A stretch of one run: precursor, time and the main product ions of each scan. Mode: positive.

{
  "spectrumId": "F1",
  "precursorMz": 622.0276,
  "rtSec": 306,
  "mass_to_charge": [622.0297, 540.0083, 477.9899, 558.0187, 475.9954, 455.9879, 393.9709, 413.9794, 331.9534, 415.9746, 541.0104, 289.9449, 351.9619, 457.9846, 353.9599, 478.9892, 559.0203, 269.9384],
  "intensity": [100, 15, 6, 6, 4, 4, 3, 2, 2, 2, 2, 1, 1, 1, 1, 1, 1, 1]
}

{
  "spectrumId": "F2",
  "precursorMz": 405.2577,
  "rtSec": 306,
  "mass_to_charge": [405.2586, 403.2452, 143.1189, 342.2112, 143.0880, 357.2138, 129.0684, 265.1393, 273.0119, 343.2194, 175.0137, 219.1132, 154.0786, 169.0100, 230.1893, 321.1000, 375.2594, 229.0551],
  "intensity": [100, 21, 18, 13, 9, 8, 8, 8, 6, 6, 6, 6, 6, 6, 6, 5, 5, 5]
}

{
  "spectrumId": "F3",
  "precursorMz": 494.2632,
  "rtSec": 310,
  "mass_to_charge": [458.2873, 494.2648, 459.2843, 458.2027, 460.2740, 137.0514, 210.1535, 403.3297, 461.2930, 246.1445, 265.0742, 121.0680, 240.1106, 102.0613, 276.1006, 206.1898, 104.0493, 232.0829],
  "intensity": [100, 23, 22, 6, 3, 3, 3, 3, 3, 3, 3, 3, 3, 3, 2, 2, 2, 2]
}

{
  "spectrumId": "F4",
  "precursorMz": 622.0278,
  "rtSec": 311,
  "mass_to_charge": [622.0359, 540.0107, 477.9933, 558.0226, 393.9730, 475.9968, 455.9905, 415.9744, 413.9781, 541.0129, 331.9536, 351.9608, 289.9443, 457.9883, 478.9921, 395.9714, 353.9571, 373.9623],
  "intensity": [100, 16, 7, 5, 4, 4, 3, 2, 2, 2, 2, 2, 1, 1, 1, 1, 1, 1]
}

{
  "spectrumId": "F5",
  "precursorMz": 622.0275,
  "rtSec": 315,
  "mass_to_charge": [622.0363, 540.0123, 477.9935, 558.0222, 393.9730, 475.9963, 455.9901, 415.9779, 413.9824, 541.0152, 331.9572, 351.9625, 289.9443, 457.9901, 353.9577, 287.9493, 291.9413, 373.9643],
  "intensity": [100, 16, 6, 5, 4, 3, 3, 2, 2, 2, 2, 1, 1, 1, 1, 1, 1, 1]
}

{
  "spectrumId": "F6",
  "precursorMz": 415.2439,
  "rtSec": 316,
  "mass_to_charge": [397.2300, 229.1499, 106.0671, 333.2287, 177.1065, 327.1880, 153.9342, 295.2053, 237.0861, 312.2870, 212.0345, 161.0954, 251.0690, 162.0167, 292.0569, 166.9996, 282.2159, 161.1310],
  "intensity": [100, 65, 64, 63, 61, 55, 54, 53, 52, 52, 51, 50, 50, 47, 46, 44, 44, 44]
}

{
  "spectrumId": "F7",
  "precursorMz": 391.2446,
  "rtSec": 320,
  "mass_to_charge": [391.2432, 131.0852, 121.1020, 209.1322, 180.0640, 102.0559, 213.0415, 243.0132, 179.0655, 136.1232, 283.2090, 153.0712, 181.0903, 174.9840, 105.0687, 127.0327, 358.1870, 134.0683],
  "intensity": [100, 10, 6, 5, 5, 5, 5, 5, 5, 5, 5, 4, 4, 4, 4, 4, 4, 4]
}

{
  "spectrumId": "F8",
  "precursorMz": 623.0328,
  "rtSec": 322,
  "mass_to_charge": [540.0079, 623.0319, 477.9904, 558.0163, 393.9716, 455.9883, 475.9947, 331.9522, 413.9757, 541.0103, 415.9750, 351.9596, 289.9430, 478.9877, 457.9834, 329.9583, 353.9554, 290.9298],
  "intensity": [100, 82, 40, 35, 26, 24, 24, 15, 15, 14, 14, 11, 9, 7, 7, 6, 6, 5]
}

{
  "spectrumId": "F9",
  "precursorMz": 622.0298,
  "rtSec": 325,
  "mass_to_charge": [622.0369, 540.0121, 477.9915, 558.0232, 393.9713, 475.9963, 455.9895, 413.9757, 415.9765, 331.9553, 541.0149, 289.9445, 351.9597, 457.9817, 311.9429, 290.9301, 291.9393, 478.9870],
  "intensity": [100, 15, 6, 5, 4, 3, 3, 3, 2, 2, 1, 1, 1, 1, 1, 1, 1, 1]
}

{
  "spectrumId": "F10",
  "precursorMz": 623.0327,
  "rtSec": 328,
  "mass_to_charge": [540.0058, 623.0313, 477.9887, 558.0169, 475.9920, 393.9701, 455.9865, 413.9755, 415.9708, 331.9541, 541.0100, 457.9826, 351.9567, 289.9420, 333.9489, 353.9537, 287.9464, 395.9662],
  "intensity": [100, 98, 39, 35, 25, 25, 22, 15, 15, 14, 12, 8, 7, 6, 6, 5, 5, 5]
}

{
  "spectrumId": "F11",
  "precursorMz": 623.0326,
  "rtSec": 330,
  "mass_to_charge": [540.0028, 623.0297, 477.9856, 558.0135, 393.9685, 475.9913, 455.9846, 415.9694, 413.9724, 331.9519, 541.0084, 351.9584, 289.9418, 373.9591, 333.9472, 457.9807, 478.9851, 353.9525],
  "intensity": [100, 80, 40, 31, 25, 23, 18, 15, 12, 10, 10, 8, 8, 6, 5, 5, 5, 5]
}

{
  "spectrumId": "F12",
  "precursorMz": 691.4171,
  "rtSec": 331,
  "mass_to_charge": [359.2180, 357.2012, 358.2047, 360.2195, 355.1868, 356.1899, 179.0677, 381.1983],
  "intensity": [100, 83, 17, 13, 6, 3, 3, 3]
}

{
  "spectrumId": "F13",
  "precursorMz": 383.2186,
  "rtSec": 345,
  "mass_to_charge": [383.2189, 205.0852, 99.0415, 143.0865, 121.0990, 107.0872, 135.0775, 195.1217, 253.1947, 158.1165, 244.0586, 193.0254, 365.2864, 381.2003, 125.0572, 174.0977, 286.1378, 186.1452],
  "intensity": [100, 19, 12, 10, 8, 8, 7, 7, 7, 6, 5, 5, 5, 5, 5, 5, 5, 5]
}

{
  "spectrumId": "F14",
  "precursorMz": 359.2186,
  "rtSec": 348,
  "mass_to_charge": [359.2196, 143.0870, 119.0844, 173.1302, 159.0800, 105.0711, 169.1070, 157.0988, 133.0988, 235.0913, 131.0849, 181.1021, 197.1296, 129.0665, 207.1176, 155.0998, 179.0811, 185.1276],
  "intensity": [100, 23, 20, 19, 18, 17, 17, 17, 16, 15, 14, 13, 11, 11, 10, 10, 10, 9]
}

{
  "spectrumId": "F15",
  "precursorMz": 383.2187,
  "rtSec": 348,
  "mass_to_charge": [383.2186, 99.0456, 155.0915, 159.1163, 261.1070, 381.1986, 271.2194, 171.1139, 197.1174, 185.1183, 142.0685, 145.0789, 174.1318, 116.0341, 367.2115, 320.0646, 253.1743, 168.1006],
  "intensity": [100, 10, 10, 8, 7, 7, 6, 6, 6, 6, 6, 6, 6, 6, 6, 6, 5, 5]
}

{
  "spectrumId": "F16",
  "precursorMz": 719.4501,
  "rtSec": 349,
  "mass_to_charge": [383.2170, 359.2173, 384.2218, 385.2325, 360.2201, 381.2011, 361.2322, 357.2002],
  "intensity": [100, 30, 21, 13, 7, 5, 4, 3]
}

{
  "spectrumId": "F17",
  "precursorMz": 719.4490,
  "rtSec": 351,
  "mass_to_charge": [383.2175, 359.2146, 385.2304, 384.2196, 371.2173, 237.0088, 381.2042, 360.2207, 386.2414, 389.2618, 409.0204, 329.0544, 361.2291, 97.0305, 391.0122, 261.1115, 347.2168, 161.0943],
  "intensity": [100, 85, 64, 27, 19, 17, 15, 11, 11, 10, 9, 8, 6, 6, 5, 5, 4, 4]
}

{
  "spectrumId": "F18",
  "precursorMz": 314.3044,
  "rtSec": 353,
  "mass_to_charge": [296.2931, 266.2823, 278.2820, 297.2984, 279.2878, 95.0868, 267.2862, 107.0862, 147.0806, 173.1017, 187.1149, 276.2708, 105.0705, 212.2325, 187.1491, 121.1030, 209.1296, 100.0758],
  "intensity": [100, 50, 39, 26, 11, 8, 6, 4, 4, 4, 4, 4, 3, 3, 3, 3, 3, 3]
}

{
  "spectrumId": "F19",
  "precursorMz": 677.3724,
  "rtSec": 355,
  "mass_to_charge": [677.3789, 339.1634, 359.2143, 357.1736, 385.2355, 515.3260, 296.2957, 341.2052, 340.1660, 358.2200, 363.1853, 358.1708, 516.3208, 360.2014, 361.2394, 341.1658, 360.2278, 359.1707],
  "intensity": [100, 33, 29, 19, 14, 11, 10, 8, 8, 6, 6, 6, 5, 5, 4, 4, 4, 4]
}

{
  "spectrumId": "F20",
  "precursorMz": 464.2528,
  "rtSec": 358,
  "mass_to_charge": [428.2767, 429.2800, 464.2529, 328.1915, 430.2825, 192.1377, 168.0815],
  "intensity": [100, 28, 16, 8, 3, 3, 3]
}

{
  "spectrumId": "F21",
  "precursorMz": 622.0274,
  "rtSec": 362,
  "mass_to_charge": [622.0306, 540.0076, 477.9904, 558.0181, 475.9922, 393.9698, 455.9877, 415.9725, 413.9765, 331.9539, 541.0112, 351.9598, 289.9438, 457.9849, 291.9408, 353.9554, 290.9258, 373.9651],
  "intensity": [100, 17, 6, 5, 4, 4, 4, 3, 3, 2, 2, 2, 2, 1, 1, 1, 1, 1]
}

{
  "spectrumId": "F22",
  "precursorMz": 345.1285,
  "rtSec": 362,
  "mass_to_charge": [149.0237, 303.0837, 345.1278, 304.0863, 150.0268, 171.0034, 245.0792, 107.0871, 128.0611, 185.1314, 167.0335, 147.0770, 109.0990, 129.0725, 135.1148, 285.1860, 117.0688, 147.1183],
  "intensity": [100, 59, 22, 10, 7, 6, 6, 6, 6, 5, 5, 4, 4, 4, 4, 4, 4, 4]
}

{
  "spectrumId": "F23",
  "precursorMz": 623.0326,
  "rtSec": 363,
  "mass_to_charge": [540.0054, 623.0303, 477.9882, 558.0173, 393.9689, 475.9915, 455.9865, 413.9766, 415.9723, 541.0099, 331.9519, 351.9566, 289.9416, 457.9809, 353.9535, 478.9886, 125.9920, 291.9374],
  "intensity": [100, 99, 42, 30, 22, 21, 18, 16, 14, 13, 12, 8, 7, 6, 6, 5, 4, 4]
}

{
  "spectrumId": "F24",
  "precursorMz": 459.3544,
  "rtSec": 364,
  "mass_to_charge": [459.3539, 236.1498, 457.3924, 398.3182, 98.0950, 380.3051, 442.3448, 215.1449, 105.0720, 310.1807, 173.0991, 221.0521, 96.0928, 117.0748, 144.1005, 256.9943, 116.0678, 265.1753],
  "intensity": [100, 31, 7, 5, 4, 4, 3, 3, 3, 3, 2, 2, 2, 2, 2, 2, 2, 2]
}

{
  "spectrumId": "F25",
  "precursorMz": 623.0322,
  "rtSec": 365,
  "mass_to_charge": [540.0059, 623.0321, 477.9880, 558.0187, 475.9942, 455.9873, 393.9700, 413.9753, 415.9716, 541.0067, 331.9537, 351.9574, 289.9415, 353.9545, 457.9821, 290.9259, 559.0228, 329.9558],
  "intensity": [100, 98, 41, 37, 24, 24, 23, 17, 16, 12, 11, 9, 8, 7, 6, 6, 5, 5]
}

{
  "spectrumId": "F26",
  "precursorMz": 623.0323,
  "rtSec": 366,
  "mass_to_charge": [540.0042, 623.0314, 477.9875, 558.0173, 393.9714, 475.9926, 455.9868, 413.9767, 415.9720, 541.0090, 331.9533, 351.9598, 289.9421, 457.9851, 353.9564, 287.9453, 478.9860, 395.9652],
  "intensity": [100, 97, 39, 36, 22, 21, 20, 15, 13, 13, 11, 10, 8, 6, 5, 5, 5, 4]
}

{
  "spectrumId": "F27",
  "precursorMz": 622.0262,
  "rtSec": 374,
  "mass_to_charge": [622.0316, 540.0070, 477.9911, 558.0174, 475.9948, 393.9724, 455.9877, 415.9732, 413.9791, 331.9523, 541.0115, 351.9600, 457.9831, 353.9589, 395.9664, 619.3140, 289.9432, 290.9286],
  "intensity": [100, 15, 5, 5, 4, 4, 3, 2, 2, 2, 2, 1, 1, 1, 1, 1, 1, 1]
}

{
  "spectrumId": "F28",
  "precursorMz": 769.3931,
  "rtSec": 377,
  "mass_to_charge": [365.1375, 367.2244, 366.1408, 368.2273, 427.2507, 367.1439, 428.2542, 369.2305, 307.2025],
  "intensity": [100, 59, 21, 15, 13, 4, 4, 2, 2]
}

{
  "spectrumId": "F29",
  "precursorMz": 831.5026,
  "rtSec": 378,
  "mass_to_charge": [367.2223, 427.2439, 368.2257, 428.2475, 369.2295],
  "intensity": [100, 42, 23, 11, 3]
}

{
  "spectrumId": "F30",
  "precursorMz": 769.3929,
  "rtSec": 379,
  "mass_to_charge": [365.1382, 367.2263, 366.1410, 427.2458, 368.2295, 367.1501, 363.1949, 428.2510, 369.2354, 365.2205],
  "intensity": [100, 95, 25, 20, 20, 6, 5, 4, 3, 2]
}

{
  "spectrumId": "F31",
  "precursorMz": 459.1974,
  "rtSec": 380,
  "mass_to_charge": [459.1953, 399.1760, 321.1696, 303.1569, 400.1738, 257.1542, 322.1722, 229.1610, 304.1676, 299.1603, 343.1523, 285.1505, 275.1689, 179.0376, 211.1531, 276.1713, 213.1618, 203.1748],
  "intensity": [100, 79, 53, 45, 24, 20, 15, 15, 13, 13, 12, 12, 11, 8, 8, 8, 7, 7]
}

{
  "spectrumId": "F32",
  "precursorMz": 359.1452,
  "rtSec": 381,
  "mass_to_charge": [303.0801, 149.0242, 304.0827, 245.0762, 150.0274, 305.0845, 271.0874, 297.0594, 151.0281, 302.9740, 272.0930, 149.0504, 247.0203],
  "intensity": [100, 62, 23, 10, 6, 6, 4, 4, 4, 4, 3, 3, 3]
}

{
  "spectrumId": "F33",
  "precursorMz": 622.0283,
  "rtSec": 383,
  "mass_to_charge": [622.0279, 540.0054, 477.9872, 558.0150, 475.9910, 393.9677, 455.9857, 415.9709, 413.9751, 541.0067, 331.9522, 351.9553, 457.9836, 289.9420, 478.9843, 287.9461, 311.9440, 353.9532],
  "intensity": [100, 13, 5, 4, 3, 3, 2, 2, 2, 2, 2, 1, 1, 1, 1, 1, 1, 1]
}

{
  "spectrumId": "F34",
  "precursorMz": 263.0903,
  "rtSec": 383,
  "mass_to_charge": [149.0232, 150.0277, 167.0300, 121.0299, 132.0777, 191.1441, 230.1841, 190.1644, 165.0904, 117.0703, 203.1825, 208.0310, 185.0892, 120.0774, 134.0875, 183.9433, 107.0635, 130.0529],
  "intensity": [100, 18, 12, 11, 7, 6, 5, 5, 5, 5, 4, 4, 4, 4, 4, 4, 4, 4]
}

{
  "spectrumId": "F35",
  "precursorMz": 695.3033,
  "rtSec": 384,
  "mass_to_charge": [359.1454, 375.2495, 360.1525, 366.2116, 376.2554, 303.0757, 365.2183, 361.1498, 150.0279, 349.2338, 339.2072, 693.4537, 275.1488, 405.2118, 367.1871, 417.2586, 373.2305],
  "intensity": [100, 27, 17, 6, 6, 5, 4, 4, 4, 3, 3, 2, 2, 2, 2, 2, 2]
}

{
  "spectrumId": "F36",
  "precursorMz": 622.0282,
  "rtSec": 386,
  "mass_to_charge": [622.0310, 540.0063, 477.9882, 558.0167, 475.9955, 393.9694, 455.9891, 415.9739, 413.9771, 541.0089, 331.9525, 343.2218, 341.2090, 351.9621, 289.9427, 457.9842, 290.9300, 353.9556],
  "intensity": [100, 13, 5, 5, 3, 3, 3, 2, 2, 2, 2, 1, 1, 1, 1, 1, 1, 1]
}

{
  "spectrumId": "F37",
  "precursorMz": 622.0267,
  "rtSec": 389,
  "mass_to_charge": [622.0291, 540.0058, 477.9888, 558.0179, 475.9952, 393.9704, 455.9878, 415.9697, 413.9784, 541.0084, 331.9531, 457.9838, 351.9577, 289.9434, 559.0184, 478.9861, 373.9652, 287.9429],
  "intensity": [100, 16, 7, 5, 4, 4, 3, 3, 2, 2, 2, 1, 1, 1, 1, 1, 1, 1]
}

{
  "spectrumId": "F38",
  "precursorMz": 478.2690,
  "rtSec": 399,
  "mass_to_charge": [442.2908, 443.2950, 478.2668, 444.2954, 193.1250],
  "intensity": [100, 30, 18, 3, 2]
}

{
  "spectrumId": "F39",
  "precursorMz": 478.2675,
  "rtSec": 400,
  "mass_to_charge": [442.2930, 443.2968, 478.2677, 193.1237, 444.2892],
  "intensity": [100, 28, 21, 3, 3]
}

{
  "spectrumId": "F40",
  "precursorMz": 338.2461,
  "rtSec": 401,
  "mass_to_charge": [338.2473, 200.1067, 105.0696, 172.1099, 201.1073, 246.1782, 149.0227, 256.1692, 268.1720, 106.0713, 173.1156, 242.1569, 147.1197, 214.1250, 270.1835, 310.2522, 282.1951, 233.1562],
  "intensity": [100, 94, 27, 15, 15, 11, 8, 7, 6, 6, 5, 5, 5, 5, 4, 4, 4, 4]
}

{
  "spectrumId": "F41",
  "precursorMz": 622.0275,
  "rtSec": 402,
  "mass_to_charge": [622.0283, 540.0054, 477.9869, 558.0162, 393.9698, 475.9931, 455.9879, 415.9712, 413.9766, 331.9553, 541.0091, 351.9577, 457.9829, 289.9418, 290.9284, 559.0165, 478.9836, 287.9477],
  "intensity": [100, 16, 7, 5, 5, 4, 4, 3, 3, 3, 2, 2, 1, 1, 1, 1, 1, 1]
}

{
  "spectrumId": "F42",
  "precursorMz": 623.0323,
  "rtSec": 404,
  "mass_to_charge": [623.0312, 540.0053, 477.9888, 558.0163, 393.9699, 475.9919, 455.9867, 415.9731, 541.0068, 413.9775, 331.9533, 351.9601, 457.9809, 289.9433, 290.9276, 353.9561, 395.9677, 287.9473],
  "intensity": [100, 100, 36, 32, 25, 24, 22, 14, 12, 12, 10, 9, 7, 7, 6, 6, 5, 5]
}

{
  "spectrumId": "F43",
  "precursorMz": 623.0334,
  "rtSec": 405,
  "mass_to_charge": [540.0046, 623.0325, 477.9898, 558.0146, 393.9704, 475.9942, 455.9829, 413.9737, 331.9510, 415.9719, 351.9578, 541.0112, 457.9861, 333.9500, 349.9597, 289.9432, 269.9361, 353.9524],
  "intensity": [100, 88, 40, 32, 22, 21, 20, 20, 15, 15, 11, 8, 7, 7, 6, 6, 6, 6]
}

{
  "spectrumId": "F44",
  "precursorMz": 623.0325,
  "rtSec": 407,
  "mass_to_charge": [623.0318, 540.0059, 558.0161, 477.9891, 393.9698, 475.9928, 455.9854, 413.9747, 415.9742, 541.0075, 331.9526, 289.9411, 351.9559, 269.9336, 290.9268, 457.9844, 245.9341, 478.9894],
  "intensity": [100, 98, 33, 32, 25, 20, 20, 15, 13, 12, 11, 9, 9, 7, 6, 6, 5, 5]
}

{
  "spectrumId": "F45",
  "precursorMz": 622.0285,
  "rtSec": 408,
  "mass_to_charge": [622.0289, 540.0057, 477.9881, 558.0179, 475.9930, 393.9697, 455.9859, 413.9726, 415.9719, 331.9533, 351.9573, 541.0117, 289.9424, 333.9470, 457.9826, 353.9559, 352.9460, 269.9373],
  "intensity": [100, 16, 6, 5, 4, 3, 3, 2, 2, 2, 2, 1, 1, 1, 1, 1, 1, 1]
}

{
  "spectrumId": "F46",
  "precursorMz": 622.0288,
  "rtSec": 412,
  "mass_to_charge": [622.0310, 540.0079, 477.9901, 558.0190, 393.9704, 475.9934, 455.9887, 413.9756, 415.9705, 331.9523, 541.0059, 351.9583, 457.9826, 289.9425, 290.9248, 373.9642, 478.9857, 333.9500],
  "intensity": [100, 17, 6, 5, 4, 3, 3, 3, 3, 2, 2, 1, 1, 1, 1, 1, 1, 1]
}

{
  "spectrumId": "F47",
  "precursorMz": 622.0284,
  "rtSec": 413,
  "mass_to_charge": [622.0293, 540.0045, 477.9884, 558.0179, 475.9934, 393.9698, 455.9845, 413.9773, 415.9719, 331.9521, 351.9597, 541.0075, 289.9405, 457.9811, 353.9566, 559.0220, 287.9471, 333.9514],
  "intensity": [100, 18, 7, 6, 4, 4, 4, 3, 3, 3, 2, 2, 1, 1, 1, 1, 1, 1]
}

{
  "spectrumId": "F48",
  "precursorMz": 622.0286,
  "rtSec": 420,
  "mass_to_charge": [622.0289, 540.0048, 477.9884, 558.0168, 475.9938, 393.9700, 415.9716, 455.9880, 413.9758, 331.9509, 541.0091, 351.9583, 457.9842, 289.9412, 395.9658, 559.0195, 290.9264, 373.9646],
  "intensity": [100, 16, 6, 5, 4, 4, 3, 3, 3, 2, 2, 2, 1, 1, 1, 1, 1, 1]
}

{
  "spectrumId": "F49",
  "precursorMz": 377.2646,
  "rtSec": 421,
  "mass_to_charge": [98.9853, 155.0104, 165.0935, 347.2561, 177.1262, 147.1133, 291.1919, 121.1026, 135.0838, 191.1450, 135.1208, 377.2637, 157.0995, 119.0863, 149.1274, 263.2037, 347.2283, 348.2555],
  "intensity": [100, 75, 13, 12, 8, 7, 6, 6, 5, 5, 5, 5, 5, 5, 4, 4, 4, 4]
}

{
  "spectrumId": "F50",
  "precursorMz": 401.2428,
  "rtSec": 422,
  "mass_to_charge": [311.2923, 312.2943, 401.2433, 247.9373, 399.3041, 173.1067, 171.1199, 135.0794, 335.3546, 300.1350, 331.9526, 160.0610, 314.2573, 246.1603, 95.0877, 105.0701, 141.0924, 101.0602],
  "intensity": [100, 21, 19, 7, 7, 5, 5, 4, 4, 4, 4, 4, 4, 4, 4, 4, 4, 4]
}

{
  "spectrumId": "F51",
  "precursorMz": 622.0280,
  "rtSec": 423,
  "mass_to_charge": [622.0287, 540.0026, 477.9883, 558.0151, 393.9663, 475.9921, 455.9833, 413.9730, 415.9702, 541.0078, 331.9504, 351.9565, 289.9402, 395.9636, 353.9545, 457.9828, 290.9258, 478.9865],
  "intensity": [100, 15, 7, 6, 4, 4, 3, 2, 2, 2, 2, 2, 1, 1, 1, 1, 1, 1]
}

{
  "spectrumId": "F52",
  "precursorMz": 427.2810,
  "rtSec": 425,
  "mass_to_charge": [427.2809, 140.1062, 145.1026, 382.3699, 186.1108, 367.2275, 258.1486, 365.2404, 187.1161, 239.1615, 108.0882, 149.1319, 115.0284, 173.0961, 269.1928, 284.1670, 184.0751, 199.1485],
  "intensity": [100, 17, 14, 12, 11, 8, 8, 8, 7, 7, 7, 7, 7, 6, 6, 6, 6, 6]
}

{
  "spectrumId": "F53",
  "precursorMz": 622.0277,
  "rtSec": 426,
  "mass_to_charge": [622.0284, 540.0051, 477.9882, 558.0164, 475.9921, 455.9857, 393.9688, 415.9725, 413.9752, 331.9546, 541.0068, 289.9429, 351.9585, 457.9839, 125.9912, 373.9642, 478.9840, 395.9654],
  "intensity": [100, 17, 7, 5, 4, 4, 4, 3, 2, 2, 2, 2, 1, 1, 1, 1, 1, 1]
}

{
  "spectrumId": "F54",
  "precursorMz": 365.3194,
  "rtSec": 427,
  "mass_to_charge": [157.1009, 365.3182, 159.1157, 158.1021, 211.1460, 197.1315, 142.0771, 105.0686, 109.1002, 252.1876, 347.2585, 155.0872, 160.1196, 137.1307, 145.1055, 111.1188, 129.0680, 166.0739],
  "intensity": [100, 39, 38, 12, 11, 10, 10, 7, 6, 5, 4, 4, 4, 4, 3, 3, 3, 3]
}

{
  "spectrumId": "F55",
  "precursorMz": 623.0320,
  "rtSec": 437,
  "mass_to_charge": [540.0048, 623.0319, 477.9886, 558.0193, 455.9862, 475.9931, 393.9684, 413.9772, 415.9722, 331.9537, 541.0132, 351.9594, 457.9825, 289.9402, 353.9559, 478.9913, 565.2429, 395.9656],
  "intensity": [100, 89, 37, 30, 25, 23, 22, 15, 15, 12, 10, 9, 7, 6, 5, 5, 5, 5]
}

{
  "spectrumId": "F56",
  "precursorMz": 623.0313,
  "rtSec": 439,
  "mass_to_charge": [540.0049, 623.0322, 477.9879, 558.0159, 455.9862, 393.9709, 538.2560, 475.9946, 413.9759, 415.9739, 331.9511, 565.2446, 541.0095, 351.9575, 566.2518, 269.9370, 521.2530, 287.9462],
  "intensity": [100, 96, 45, 31, 21, 21, 18, 17, 16, 14, 13, 13, 12, 9, 8, 7, 6, 6]
}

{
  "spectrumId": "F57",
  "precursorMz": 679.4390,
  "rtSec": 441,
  "mass_to_charge": [137.0215, 351.2138, 527.3087, 621.4007, 603.3793, 178.0269, 352.2192, 529.3224, 467.2950, 151.0371, 527.3445, 193.0480, 622.3900, 319.1868, 137.0634, 177.9926, 320.2279, 193.1174],
  "intensity": [100, 74, 27, 26, 23, 22, 21, 18, 17, 15, 14, 14, 14, 13, 12, 12, 11, 11]
}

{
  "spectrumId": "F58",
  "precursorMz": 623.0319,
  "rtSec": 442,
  "mass_to_charge": [540.0054, 623.0341, 477.9894, 558.0157, 393.9689, 475.9929, 455.9844, 415.9718, 413.9751, 541.0078, 331.9525, 351.9586, 289.9436, 559.0234, 457.9837, 353.9524, 269.9371, 329.9567],
  "intensity": [100, 95, 44, 30, 26, 22, 18, 16, 16, 13, 11, 9, 8, 6, 6, 5, 5, 5]
}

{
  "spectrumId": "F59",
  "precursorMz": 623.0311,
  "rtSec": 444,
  "mass_to_charge": [540.0071, 623.0325, 477.9889, 558.0178, 475.9941, 393.9707, 455.9851, 415.9734, 413.9773, 541.0080, 331.9550, 351.9592, 353.9557, 289.9430, 287.9455, 269.9355, 457.9849, 333.9433],
  "intensity": [100, 97, 41, 31, 22, 22, 20, 15, 15, 14, 12, 9, 7, 7, 5, 5, 5, 4]
}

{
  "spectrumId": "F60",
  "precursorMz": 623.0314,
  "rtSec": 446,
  "mass_to_charge": [540.0054, 623.0335, 477.9891, 558.0160, 393.9704, 475.9922, 455.9861, 413.9776, 415.9719, 541.0077, 331.9538, 351.9592, 457.9860, 269.9355, 290.9244, 395.9624, 287.9453, 289.9465],
  "intensity": [100, 86, 39, 28, 25, 22, 21, 16, 14, 10, 9, 8, 6, 6, 6, 5, 5, 5]
}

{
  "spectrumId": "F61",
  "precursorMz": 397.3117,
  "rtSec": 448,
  "mass_to_charge": [144.0807, 145.0832, 173.0967, 191.1055, 380.2949, 175.1125, 381.2924, 192.1085],
  "intensity": [100, 13, 10, 7, 5, 3, 3, 2]
}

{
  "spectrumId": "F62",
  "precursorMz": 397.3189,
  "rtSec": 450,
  "mass_to_charge": [144.0795, 191.1068, 173.0935, 145.0911, 175.1104, 325.1995, 247.0445, 173.1249, 183.0527, 158.1095, 135.1199, 195.1169, 161.1368, 156.0189, 212.1008, 143.0700, 241.1575, 103.0543],
  "intensity": [100, 28, 12, 10, 8, 7, 6, 6, 6, 6, 6, 6, 5, 5, 5, 5, 5, 5]
}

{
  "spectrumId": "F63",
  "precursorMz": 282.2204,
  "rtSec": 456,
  "mass_to_charge": [282.2201, 134.0958, 211.1373, 210.1241, 135.0992, 170.0938, 106.0658, 212.1373, 187.1004, 209.0840, 99.9465, 105.0715, 107.0918, 133.0956, 220.0598, 164.1449, 211.1097, 115.9659],
  "intensity": [100, 53, 12, 8, 4, 3, 2, 2, 2, 2, 2, 2, 2, 2, 2, 1, 1, 1]
}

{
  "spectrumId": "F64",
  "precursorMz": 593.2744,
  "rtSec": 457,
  "mass_to_charge": [593.2731, 533.2569, 590.2466, 534.2642, 591.2494, 460.2095, 546.2577, 591.3337, 489.2509, 486.2418, 237.0778, 591.4174, 506.2185, 169.1151, 247.0931, 209.0943, 146.0776, 461.2405],
  "intensity": [100, 35, 16, 14, 10, 8, 8, 7, 6, 6, 6, 5, 5, 5, 5, 4, 4, 4]
}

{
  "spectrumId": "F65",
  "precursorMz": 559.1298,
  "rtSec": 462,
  "mass_to_charge": [559.1315, 301.0589, 225.0436, 300.0572, 557.2555, 287.0025, 286.0115, 299.0638, 182.1140, 289.0079, 301.2220, 235.1450, 226.0473, 357.0582, 297.0828, 134.1155, 268.9945, 198.1394],
  "intensity": [100, 23, 18, 16, 11, 8, 7, 7, 7, 6, 6, 5, 5, 5, 5, 5, 5, 5]
}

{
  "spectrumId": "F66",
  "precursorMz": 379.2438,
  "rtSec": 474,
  "mass_to_charge": [179.1420, 180.1435, 377.3031, 123.0799, 137.0172, 98.9835, 157.0964, 268.1847, 181.1517, 107.0825, 363.2970, 155.0191, 359.2892, 251.1720, 179.0882, 151.0431, 95.0887, 159.1004],
  "intensity": [100, 19, 17, 16, 12, 7, 6, 5, 5, 5, 5, 5, 5, 5, 5, 5, 4, 4]
}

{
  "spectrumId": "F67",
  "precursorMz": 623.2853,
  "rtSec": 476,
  "mass_to_charge": [540.0045, 545.2545, 477.9873, 605.2748, 558.0165, 475.9922, 393.9689, 623.2891, 455.9888, 546.2571, 573.2512, 413.9783, 415.9704, 606.2833, 331.9533, 541.0065, 574.2559, 351.9580],
  "intensity": [100, 69, 42, 41, 34, 29, 28, 28, 24, 23, 20, 17, 16, 15, 15, 12, 10, 10]
}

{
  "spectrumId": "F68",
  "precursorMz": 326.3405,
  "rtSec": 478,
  "mass_to_charge": [326.3391, 256.2635, 257.2661, 144.1357, 172.1727, 95.0875, 186.1805, 116.1036, 170.1557, 194.1096, 233.2038, 135.1201, 183.1169, 102.0909, 122.0642, 145.1460, 324.3198, 285.3040],
  "intensity": [100, 24, 5, 3, 2, 2, 2, 1, 1, 1, 1, 1, 1, 1, 1, 1, 1, 1]
}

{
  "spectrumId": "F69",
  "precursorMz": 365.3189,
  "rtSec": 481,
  "mass_to_charge": [157.1003, 159.1160, 365.3177, 158.1059, 142.0757, 149.0207, 308.2547, 185.1316, 143.0833, 183.1164, 171.1145, 363.2946, 211.1451, 123.1166, 239.1753, 141.0687, 109.0995, 144.0960],
  "intensity": [100, 72, 63, 17, 12, 11, 11, 11, 10, 9, 9, 9, 8, 7, 7, 7, 6, 6]
}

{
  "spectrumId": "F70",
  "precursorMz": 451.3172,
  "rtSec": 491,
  "mass_to_charge": [451.3148, 395.3314, 155.0108, 137.0963, 105.0685, 185.1297, 157.1005, 229.1567, 449.3029, 159.1174, 189.1671, 267.2054, 98.9858, 225.1625, 271.2115, 119.0865, 182.9785, 129.0736],
  "intensity": [100, 12, 10, 8, 7, 7, 7, 7, 7, 6, 6, 6, 6, 5, 5, 5, 5, 5]
}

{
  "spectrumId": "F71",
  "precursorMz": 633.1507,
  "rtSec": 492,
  "mass_to_charge": [633.1469, 357.0651, 225.0435, 358.0624, 301.0574, 356.0705, 287.0050, 300.0616, 223.0621, 225.0645, 361.0268, 286.0100, 299.0632, 375.0789, 227.0385, 359.0217, 285.0017, 224.0591],
  "intensity": [100, 17, 12, 11, 11, 11, 10, 9, 9, 9, 8, 7, 7, 6, 6, 6, 5, 5]
}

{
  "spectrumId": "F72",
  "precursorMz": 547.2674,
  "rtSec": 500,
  "mass_to_charge": [547.2714, 504.2483, 503.2403, 475.2211, 476.2265, 473.1993, 462.1955, 516.2544, 491.2350, 292.2700, 517.2539, 519.2800, 460.2310, 515.2504, 476.2687, 477.2294, 267.1102, 488.2234],
  "intensity": [100, 15, 14, 13, 13, 12, 10, 8, 8, 8, 7, 7, 7, 7, 6, 6, 6, 6]
}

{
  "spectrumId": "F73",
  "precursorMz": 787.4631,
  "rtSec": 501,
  "mass_to_charge": [787.4556, 785.1669, 405.2205, 184.0680, 221.1122, 195.1001, 589.3359, 406.2240, 337.2344, 284.8150, 298.9853, 604.3672, 385.2525, 404.7699, 162.1062, 386.3406, 181.1212, 142.9360],
  "intensity": [100, 4, 4, 3, 2, 2, 2, 2, 2, 2, 2, 2, 2, 2, 2, 1, 1, 1]
}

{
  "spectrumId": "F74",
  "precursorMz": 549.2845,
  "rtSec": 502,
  "mass_to_charge": [549.2845, 547.2703, 521.2942, 435.2515, 461.2382, 447.2166, 434.2432, 522.2964, 516.2584, 473.2034, 462.2288, 487.2348, 517.2513, 448.2192, 520.2515, 518.2676, 433.2364, 504.2439],
  "intensity": [100, 17, 16, 9, 8, 7, 7, 7, 6, 6, 4, 4, 4, 4, 4, 3, 3, 3]
}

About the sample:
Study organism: Coral
Acquired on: Q Exactive
Study: Coral Organelles
